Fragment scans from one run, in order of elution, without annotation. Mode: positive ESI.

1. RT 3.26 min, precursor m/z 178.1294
91.0506 (59), 116.0010 (64), 118.9276 (64), 119.0487 (100), 121.9759 (69), 136.0836 (44), 137.0194 (79), 152.9538 (49), 154.9444 (82), 164.9289 (90)

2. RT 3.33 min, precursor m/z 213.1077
88.9498 (6), 99.0809 (7), 101.0990 (11), 107.0675 (7), 131.0295 (6), 152.0413 (7), 174.9895 (5), 195.1244 (8), 201.0951 (7), 205.1059 (11), 213.1093 (100)

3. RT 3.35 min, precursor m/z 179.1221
116.9622 (100), 119.0505 (74), 120.0506 (71), 122.0677 (49)

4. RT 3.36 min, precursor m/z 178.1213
119.0476 (28), 139.0518 (7), 149.0117 (13), 154.9408 (5), 178.1204 (100)

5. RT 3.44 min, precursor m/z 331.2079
100.0742 (3), 117.0521 (3), 142.9471 (2), 167.1002 (2), 174.8966 (2), 218.8658 (3), 230.1545 (2), 232.7832 (5), 244.1512 (3), 246.9558 (3), 256.1891 (5), 261.9350 (2), 271.0394 (3), 276.9360 (2), 285.0804 (3), 290.8872 (3), 290.9105 (3), 291.1437 (3), 297.1568 (2), 307.1940 (2), 329.1906 (11), 331.2091 (100)

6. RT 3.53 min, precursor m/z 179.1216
91.0503 (27), 116.9737 (20), 119.0474 (100), 130.0141 (23), 130.9342 (18)

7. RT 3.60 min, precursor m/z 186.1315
75.0271 (9), 77.0079 (7), 97.9896 (6), 101.9834 (6), 103.1172 (6), 107.0506 (7), 127.0881 (6), 128.0918 (6), 134.9434 (8), 140.0319 (9), 143.9946 (9), 145.0997 (12), 145.9487 (7), 155.9738 (6), 162.0079 (11), 163.1126 (100), 163.9363 (20), 164.1106 (12), 165.0563 (11), 175.0791 (6), 181.1230 (13), 186.1322 (34)

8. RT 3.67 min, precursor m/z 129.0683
87.0541 (11), 118.0187 (5), 120.0220 (7), 129.0695 (100)

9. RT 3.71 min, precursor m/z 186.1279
75.0235 (6), 79.0213 (5), 97.9677 (6), 102.9697 (5), 116.9891 (10), 119.9512 (6), 126.0883 (5), 127.0985 (7), 131.0253 (9), 135.0820 (6), 140.9179 (6), 143.9617 (5), 145.1050 (39), 146.1042 (5), 163.1152 (100), 176.9871 (7), 181.1295 (16), 181.9475 (5), 186.1269 (24)

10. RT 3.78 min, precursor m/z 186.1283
75.0253 (12), 84.9589 (9), 89.0389 (7), 97.0441 (5), 107.0545 (5), 107.9489 (6), 115.9991 (5), 119.0681 (7), 127.0932 (17), 141.0013 (4), 144.9931 (5), 145.1029 (4), 163.1130 (100), 163.9353 (8), 167.9966 (5), 169.0156 (5), 181.1212 (17)

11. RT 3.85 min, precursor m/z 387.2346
117.0349 (77), 151.0027 (58), 157.0234 (71), 180.9563 (61), 219.0484 (61), 242.9891 (87), 253.9273 (65), 273.1625 (84), 286.9379 (84), 291.1917 (52), 295.0864 (55), 308.9802 (90), 317.9373 (74), 331.9244 (100), 354.8608 (87), 371.2401 (81)

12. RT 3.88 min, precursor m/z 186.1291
77.0013 (5), 83.0827 (10), 93.0314 (5), 97.9876 (4), 113.9570 (4), 120.9796 (5), 121.0687 (9), 127.0923 (23), 143.9932 (4), 145.1012 (14), 148.0470 (4), 159.0068 (8), 161.9491 (5), 161.9688 (5), 162.9998 (4), 163.1127 (100), 163.1465 (6), 163.9353 (6), 164.1195 (5), 181.1262 (14), 186.1305 (31)

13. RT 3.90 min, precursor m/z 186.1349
127.0904 (10), 145.1039 (26), 159.0080 (5), 163.1136 (100), 181.1254 (14), 186.1327 (17)

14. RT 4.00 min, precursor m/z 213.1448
131.9261 (9), 143.9931 (8), 149.0271 (5), 158.9247 (9), 174.0047 (9), 192.9902 (8), 194.0948 (9), 195.1205 (5), 195.1346 (6), 196.1215 (6), 213.1444 (100)

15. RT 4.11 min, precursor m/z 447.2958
99.9818 (7), 139.0723 (7), 157.9875 (6), 176.9801 (8), 177.0102 (7), 277.1362 (8), 278.9092 (6), 299.0160 (6), 309.1301 (10), 355.8561 (11), 370.9995 (5), 371.0928 (8), 375.0669 (7), 375.1663 (6), 381.0240 (7), 381.1484 (6), 389.0190 (8), 404.8785 (6), 407.8708 (8), 433.3586 (7), 445.5403 (5), 447.2923 (100)

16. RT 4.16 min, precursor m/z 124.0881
80.0569 (7), 100.5273 (6), 113.9629 (6), 124.0852 (100)

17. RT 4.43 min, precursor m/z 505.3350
188.1129 (8), 221.1600 (9), 246.9278 (5), 265.9675 (4), 279.0867 (5), 303.1214 (6), 340.1808 (5), 368.4142 (7), 403.0114 (7), 403.7421 (7), 416.3784 (7), 429.0074 (8), 447.7917 (6), 461.5196 (8), 467.0244 (4), 468.3342 (5), 481.1482 (8), 483.4861 (5), 483.9963 (5), 484.0502 (6), 503.1540 (5), 505.3317 (100)

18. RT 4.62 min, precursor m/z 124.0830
84.9513 (6), 100.0205 (7), 105.0074 (10), 107.0578 (9), 113.9645 (13), 124.0864 (100)

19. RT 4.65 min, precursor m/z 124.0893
80.0441 (100), 83.0603 (63), 100.0240 (71)

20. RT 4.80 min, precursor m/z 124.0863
84.0421 (5), 84.9596 (5), 113.9642 (6), 124.0848 (100)

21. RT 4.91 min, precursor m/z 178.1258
85.0053 (50), 91.0543 (70), 96.8962 (44), 115.9964 (27), 119.0470 (100), 159.0053 (38)

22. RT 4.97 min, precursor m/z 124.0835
78.0309 (8), 90.9434 (8), 92.9135 (10), 121.0978 (8), 124.0840 (100)

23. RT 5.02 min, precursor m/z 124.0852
100.9440 (7), 124.0845 (100)

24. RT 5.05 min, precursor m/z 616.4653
117.0901 (55), 210.9230 (29), 212.9161 (28), 227.9235 (33), 243.9396 (61), 245.9368 (100), 246.9186 (31), 267.9449 (32), 274.9396 (36), 287.9505 (66), 311.9502 (29), 329.9522 (36), 331.9504 (71), 349.9647 (28), 351.9727 (30), 373.9602 (28), 413.9824 (43), 455.9796 (45), 477.9786 (30), 522.0130 (30), 540.0026 (70), 616.4684 (54)

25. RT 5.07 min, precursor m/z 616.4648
117.0890 (48), 175.1309 (31), 229.9185 (30), 243.9329 (69), 245.9376 (43), 246.9242 (29), 247.9359 (49), 254.9203 (65), 267.9381 (45), 285.9519 (62), 287.9444 (100), 331.9506 (51), 393.9644 (46), 413.9684 (31), 455.9815 (47), 475.9943 (68), 540.0102 (93), 557.9510 (33), 558.0139 (34), 599.4374 (38), 600.4488 (47), 616.4734 (54)

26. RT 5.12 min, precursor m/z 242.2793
127.0043 (8), 130.9781 (6), 144.0183 (10), 163.0931 (5), 165.1263 (8), 181.1040 (7), 195.0072 (8), 212.0870 (10), 215.0205 (9), 219.9060 (15), 232.9750 (7), 240.2370 (9), 242.2825 (100)

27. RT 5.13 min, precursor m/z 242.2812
85.0985 (5), 149.1324 (8), 182.0946 (8), 205.0467 (5), 212.9255 (8), 234.0360 (9), 242.2832 (100)

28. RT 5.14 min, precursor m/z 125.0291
84.9589 (59), 99.9452 (76), 107.0606 (100), 120.0316 (65)

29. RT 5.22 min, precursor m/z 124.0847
84.9582 (5), 97.0751 (7), 98.0592 (6), 124.0846 (100)

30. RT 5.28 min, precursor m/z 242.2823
115.9792 (6), 130.0879 (6), 157.0449 (4), 160.1351 (4), 183.0317 (7), 196.1117 (7), 217.0994 (7), 218.1419 (9), 222.0874 (6), 225.1656 (8), 242.2856 (100)

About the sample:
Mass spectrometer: maXis
Study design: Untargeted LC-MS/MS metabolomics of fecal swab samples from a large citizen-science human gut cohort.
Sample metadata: run type: blank
Dataset: AmericanGut3K dataset
